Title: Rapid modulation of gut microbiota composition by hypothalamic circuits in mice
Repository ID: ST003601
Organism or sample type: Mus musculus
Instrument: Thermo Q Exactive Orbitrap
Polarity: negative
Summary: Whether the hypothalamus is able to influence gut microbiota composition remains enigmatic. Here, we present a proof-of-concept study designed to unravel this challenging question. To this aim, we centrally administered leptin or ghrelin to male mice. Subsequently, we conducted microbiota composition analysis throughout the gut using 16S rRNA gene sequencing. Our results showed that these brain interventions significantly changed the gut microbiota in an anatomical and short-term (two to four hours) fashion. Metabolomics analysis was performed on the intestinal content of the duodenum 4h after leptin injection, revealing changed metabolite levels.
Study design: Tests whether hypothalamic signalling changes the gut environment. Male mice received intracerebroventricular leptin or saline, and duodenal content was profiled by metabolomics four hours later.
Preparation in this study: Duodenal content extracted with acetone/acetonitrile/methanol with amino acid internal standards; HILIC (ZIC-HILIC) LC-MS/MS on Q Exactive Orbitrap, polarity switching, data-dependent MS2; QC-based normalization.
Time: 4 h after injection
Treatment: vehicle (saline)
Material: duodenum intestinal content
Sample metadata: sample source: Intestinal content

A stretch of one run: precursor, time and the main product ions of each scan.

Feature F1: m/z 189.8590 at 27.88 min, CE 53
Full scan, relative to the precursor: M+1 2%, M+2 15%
**strong, 15-100%** 61.988; 143.866; 161.877
**weak, 0-15%** 189.859

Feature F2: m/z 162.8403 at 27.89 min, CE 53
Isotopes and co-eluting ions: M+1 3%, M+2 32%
**strong, 15-100%** 61.988; 162.840
**weak, 0-15%** 59.103; 71.348; 103.104; 149.313

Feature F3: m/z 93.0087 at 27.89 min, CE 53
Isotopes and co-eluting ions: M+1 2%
**strong, 15-100%** 65.015; 71.987; 93.010

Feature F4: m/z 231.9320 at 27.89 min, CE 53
**strong, 15-100%** 61.988
**weak, 0-15%** 83.903; 91.991; 99.927; 115.922; 146.967

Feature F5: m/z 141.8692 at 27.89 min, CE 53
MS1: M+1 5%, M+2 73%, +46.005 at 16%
**strong, 15-100%** 74.874; 91.989; 91.994; 99.927

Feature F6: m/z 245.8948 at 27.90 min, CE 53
**strong, 15-100%** 61.988
**weak, 0-15%** 68.996; 91.993

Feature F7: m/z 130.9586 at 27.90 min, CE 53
**strong, 15-100%** 81.060; 86.042; 86.941; 91.991

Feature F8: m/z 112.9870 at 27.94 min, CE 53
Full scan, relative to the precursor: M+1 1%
**strong, 15-100%** 68.996
**weak, 0-15%** 112.987

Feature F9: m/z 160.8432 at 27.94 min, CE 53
**strong, 15-100%** 160.843
**weak, 0-15%** 59.014; 73.030; 91.991

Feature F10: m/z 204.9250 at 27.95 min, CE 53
**strong, 15-100%** 61.988
**weak, 0-15%** 52.935; 58.939; 91.990; 184.872

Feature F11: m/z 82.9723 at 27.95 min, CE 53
**strong, 15-100%** 63.987; 81.097

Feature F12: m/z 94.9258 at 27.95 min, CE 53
**strong, 15-100%** 53.368; 55.091; 56.571; 75.699; 78.897; 79.318; 91.493; 91.989; 91.994
